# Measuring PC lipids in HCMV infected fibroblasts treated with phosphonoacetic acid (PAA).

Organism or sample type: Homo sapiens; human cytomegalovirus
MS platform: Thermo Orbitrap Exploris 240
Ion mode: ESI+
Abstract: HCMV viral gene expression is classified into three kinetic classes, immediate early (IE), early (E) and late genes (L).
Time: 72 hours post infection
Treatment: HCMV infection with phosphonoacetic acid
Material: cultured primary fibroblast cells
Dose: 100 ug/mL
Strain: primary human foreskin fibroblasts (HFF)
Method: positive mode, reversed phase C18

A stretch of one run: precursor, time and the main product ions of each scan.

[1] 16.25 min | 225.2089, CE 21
pic 102.128 / 100 | pic 100.112 / 84 | pic 88.112 / 28 | pic 157.891 / 8

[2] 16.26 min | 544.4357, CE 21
pic 224.020 / 100 | pic 138.955 / 86 | pic 338.949 / 78

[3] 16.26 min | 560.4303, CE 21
pic 170.153 / 100 | pic 158.964 / 78 | pic 66.090 / 65 | pic 386.135 / 55 | pic 71.049 / 45

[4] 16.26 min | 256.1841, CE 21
pic 256.184 / 100 | pic 194.009 / 5 | pic 125.107 / 1

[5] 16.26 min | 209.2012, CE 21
pic 209.201 / 100 | pic 149.023 / 4 | pic 167.034 / 1

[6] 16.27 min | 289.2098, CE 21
pic 88.112 / 100 | pic 71.007 / 10 | pic 96.031 / 10 | pic 139.866 / 9

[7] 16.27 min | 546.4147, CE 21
pic 156.138 / 100 | pic 202.090 / 48 | pic 175.094 / 34 | pic 198.095 / 33 | pic 444.056 / 29 | pic 68.995 / 29 | pic 483.836 / 29

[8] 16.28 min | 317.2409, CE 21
pic 102.128 / 100 | pic 78.027 / 9 | pic 221.930 / 9

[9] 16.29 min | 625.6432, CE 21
pic 88.112 / 100 | pic 625.635 / 71 | pic 513.254 / 44 | pic 234.988 / 19 | pic 566.571 / 19 | pic 75.015 / 18 | pic 284.224 / 18 | pic 209.979 / 17 | pic 191.120 / 17 | pic 487.358 / 16 | pic 206.954 / 16 | pic 227.943 / 15 | pic 533.391 / 15 | pic 87.041 / 15 | pic 303.868 / 15 | pic 273.852 / 15 | pic 397.750 / 14

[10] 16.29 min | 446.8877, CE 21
pic 174.938 / 100 | pic 149.024 / 43 | pic 194.155 / 39 | pic 214.256 / 38 | pic 318.174 / 35 | pic 57.916 / 34 | pic 52.905 / 32

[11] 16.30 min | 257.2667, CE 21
pic 257.267 / 100 | pic 195.012 / 3 | pic 196.005 / 2 | pic 184.086 / 1 | pic 104.853 / 1 | pic 134.902 / 1 | pic 126.831 / 1 | pic 152.840 / 1

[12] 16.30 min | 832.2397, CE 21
pic 832.238 / 100 | pic 355.070 / 67 | pic 239.095 / 15 | pic 299.062 / 12 | pic 415.037 / 12 | pic 281.051 / 12 | pic 221.084 / 10 | pic 170.155 / 10 | pic 429.086 / 8 | pic 481.880 / 8 | pic 667.147 / 7 | pic 163.025 / 7 | pic 595.201 / 7

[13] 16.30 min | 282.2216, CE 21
pic 282.222 / 100 | pic 229.994 / 5 | pic 94.023 / 4 | pic 121.033 / 4 | pic 189.020 / 4

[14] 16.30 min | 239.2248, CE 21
pic 102.128 / 100 | pic 168.156 / 8 | pic 71.048 / 8 | pic 133.906 / 7 | pic 196.104 / 7 | pic 177.817 / 6

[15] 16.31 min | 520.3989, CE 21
pic 212.988 / 100 | pic 102.128 / 96 | pic 114.122 / 92 | pic 277.938 / 87 | pic 345.918 / 86 | pic 217.064 / 83 | pic 218.141 / 81 | pic 283.313 / 80 | pic 517.782 / 77 | pic 394.843 / 77

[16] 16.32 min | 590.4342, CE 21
pic 102.128 / 100 | pic 590.432 / 30 | pic 106.863 / 14 | pic 169.829 / 14 | pic 70.988 / 12

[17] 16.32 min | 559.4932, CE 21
pic 202.090 / 100 | pic 517.446 / 88 | pic 398.335 / 76 | pic 531.830 / 74 | pic 140.990 / 67 | pic 498.585 / 61 | pic 233.902 / 61 | pic 220.135 / 59 | pic 369.350 / 58 | pic 192.849 / 56 | pic 212.879 / 55

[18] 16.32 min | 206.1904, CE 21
pic 206.190 / 100 | pic 125.107 / 15 | pic 49.977 / 4 | pic 116.053 / 4 | pic 105.902 / 4 | pic 109.149 / 4

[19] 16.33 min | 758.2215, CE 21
pic 758.221 / 100 | pic 299.062 / 31 | pic 359.029 / 17 | pic 415.037 / 17 | pic 429.089 / 16 | pic 503.106 / 13 | pic 281.051 / 13 | pic 149.045 / 11 | pic 355.070 / 9 | pic 221.085 / 9 | pic 225.043 / 7 | pic 341.017 / 6 | pic 239.096 / 5 | pic 167.055 / 4 | pic 384.176 / 3 | pic 262.170 / 3 | pic 121.968 / 3 | pic 157.912 / 3 | pic 340.929 / 3 | pic 168.888 / 3 | pic 246.724 / 3 | pic 373.052 / 3 | pic 212.248 / 3 | pic 188.201 / 3

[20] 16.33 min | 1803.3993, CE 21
pic 625.088 / 100 | pic 1663.188 / 98 | pic 1275.423 / 95 | pic 1025.566 / 91 | pic 751.532 / 89 | pic 1082.089 / 82 | pic 793.061 / 82 | pic 222.063 / 81 | pic 454.821 / 79 | pic 308.946 / 78 | pic 175.548 / 75 | pic 224.404 / 71

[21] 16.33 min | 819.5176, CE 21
pic 156.175 / 100 | pic 817.472 / 56 | pic 505.680 / 46 | pic 166.935 / 46 | pic 145.861 / 44 | pic 114.017 / 42 | pic 623.458 / 41 | pic 169.794 / 37

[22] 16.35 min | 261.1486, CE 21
pic 244.781 / 100 | pic 61.040 / 96 | pic 190.161 / 95 | pic 230.913 / 94 | pic 120.083 / 94 | pic 245.056 / 88 | pic 186.219 / 87

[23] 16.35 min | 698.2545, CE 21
pic 698.255 / 100 | pic 221.085 / 61 | pic 295.104 / 45 | pic 369.122 / 31 | pic 681.230 / 24 | pic 76.055 / 23 | pic 225.043 / 22 | pic 256.251 / 22 | pic 232.268 / 20 | pic 102.128 / 19 | pic 472.389 / 19

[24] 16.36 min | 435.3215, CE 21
pic 435.326 / 100 | pic 269.101 / 36 | pic 68.971 / 36 | pic 68.995 / 32 | pic 254.211 / 30

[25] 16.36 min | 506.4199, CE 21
pic 116.107 / 100 | pic 194.206 / 66 | pic 369.744 / 65 | pic 211.059 / 64 | pic 303.850 / 62 | pic 240.069 / 61 | pic 203.878 / 55 | pic 294.135 / 54 | pic 385.683 / 53

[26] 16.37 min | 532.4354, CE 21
pic 142.123 / 100 | pic 142.159 / 38 | pic 247.023 / 37 | pic 278.003 / 37 | pic 67.066 / 35 | pic 252.784 / 34 | pic 294.344 / 33 | pic 370.213 / 31

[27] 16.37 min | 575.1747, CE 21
pic 430.280 / 100 | pic 168.056 / 98 | pic 181.157 / 98 | pic 468.693 / 96 | pic 114.943 / 92

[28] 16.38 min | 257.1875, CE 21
pic 257.188 / 100 | pic 195.013 / 4 | pic 196.005 / 2 | pic 89.086 / 1 | pic 75.069 / 1 | pic 68.945 / 1 | pic 71.007 / 1

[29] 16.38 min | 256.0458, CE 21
pic 256.046 / 100 | pic 194.009 / 61 | pic 125.107 / 9

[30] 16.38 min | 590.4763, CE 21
pic 102.128 / 100 | pic 365.654 / 12 | pic 141.184 / 11

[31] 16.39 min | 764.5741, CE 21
pic 102.128 / 100 | pic 764.574 / 38

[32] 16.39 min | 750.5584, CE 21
pic 88.112 / 100 | pic 750.558 / 55

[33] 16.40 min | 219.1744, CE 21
pic 219.174 / 100 | pic 185.974 / 2 | pic 98.129 / 2

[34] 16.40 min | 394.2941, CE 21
pic 209.117 / 100 | pic 151.028 / 54 | pic 150.026 / 54 | pic 271.954 / 35 | pic 261.073 / 35 | pic 100.983 / 32 | pic 320.724 / 31 | pic 57.022 / 31 | pic 331.165 / 31 | pic 129.068 / 30

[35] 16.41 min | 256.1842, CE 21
pic 256.184 / 100 | pic 194.009 / 4 | pic 125.107 / 1 | pic 88.076 / 1

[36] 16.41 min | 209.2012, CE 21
pic 209.201 / 100 | pic 149.023 / 4 | pic 167.034 / 1

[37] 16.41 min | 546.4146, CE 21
pic 156.138 / 100 | pic 101.024 / 50 | pic 88.866 / 47 | pic 203.146 / 42 | pic 178.111 / 41 | pic 65.927 / 40

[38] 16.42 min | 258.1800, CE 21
pic 258.179 / 100 | pic 196.005 / 9 | pic 176.915 / 4 | pic 233.291 / 3 | pic 80.938 / 3

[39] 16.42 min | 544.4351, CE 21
pic 227.083 / 100 | pic 143.976 / 74 | pic 300.237 / 73 | pic 88.112 / 71 | pic 165.971 / 66 | pic 78.023 / 60

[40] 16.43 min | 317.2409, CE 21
pic 102.128 / 100 | pic 118.004 / 8 | pic 231.089 / 8 | pic 88.056 / 7
